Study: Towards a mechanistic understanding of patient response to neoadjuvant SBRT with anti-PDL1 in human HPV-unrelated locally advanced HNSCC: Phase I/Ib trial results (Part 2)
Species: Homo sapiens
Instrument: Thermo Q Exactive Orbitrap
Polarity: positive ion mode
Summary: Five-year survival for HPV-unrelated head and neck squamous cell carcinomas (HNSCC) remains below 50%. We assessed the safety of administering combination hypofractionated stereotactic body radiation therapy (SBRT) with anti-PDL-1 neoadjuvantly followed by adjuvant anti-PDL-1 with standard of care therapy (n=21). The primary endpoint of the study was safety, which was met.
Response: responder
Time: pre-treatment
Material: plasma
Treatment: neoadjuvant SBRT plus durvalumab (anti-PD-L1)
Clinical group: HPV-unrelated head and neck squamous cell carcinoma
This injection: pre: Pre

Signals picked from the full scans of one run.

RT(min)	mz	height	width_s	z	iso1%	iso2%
0.95	669.702	6.7e4	16	-	-	-
0.95	201.955	6.0e4	16	-	-	-
0.95	349.017	5.9e4	20	-	-	-
0.95	160.133	5.2e4	12	-	-	-
0.95	130.982	5.2e4	13	-	-	-
0.95	98.060	5.1e4	40	-	-	-
0.95	163.965	4.6e4	32	-	-	-
0.95	895.691	4.1e4	7	-	-	-
0.95	283.919	3.8e4	13	-	-	-
0.95	195.049	3.5e4	9	-	-	-
0.95	264.964	3.5e4	7	-	-	-
0.95	710.730	3.4e4	4	-	-	-
0.95	134.106	3.3e4	6	-	-	-
0.95	238.952	3.1e4	2	-	-	-
0.95	309.961	2.8e4	1	-	-	-
0.96	238.091	1.4e5	14	-	-	-
0.96	142.967	3.3e4	17	-	-	-
0.96	220.051	3.0e4	3	-	-	-
0.97	299.933	4.4e4	8	-	-	-
0.97	190.987	3.8e4	11	-	-	-
0.97	198.041	2.7e4	6	-	-	-
0.97	224.039	1.9e5	14	-	-	-
0.97	342.015	3.6e4	10	-	-	-
0.97	101.096	2.9e4	4	-	-	-
0.97	727.708	2.6e4	3	-	-	-
0.98	181.993	9.7e4	14	-	-	-
0.98	100.014	7.5e4	35	-	-	-
0.98	222.044	2.6e4	2	-	-	-
0.98	208.191	2.3e4	2	-	-	-
0.98	194.049	4.7e4	12	-	-	-
0.99	173.081	3.3e4	3	-	-	-
0.99	99.080	3.0e4	4	-	-	-
0.99	143.107	2.9e4	2	-	-	-
1.00	619.974	5.0e4	9	-	-	-
1.00	154.997	3.8e4	10	-	-	-
1.00	85.028	3.3e4	3	-	-	-
1.00	220.051	3.1e4	3	-	-	-
1.01	137.046	2.9e4	2	-	-	-
1.01	133.101	2.6e4	3	-	-	-
1.01	152.939	7.1e4	24	-	-	-
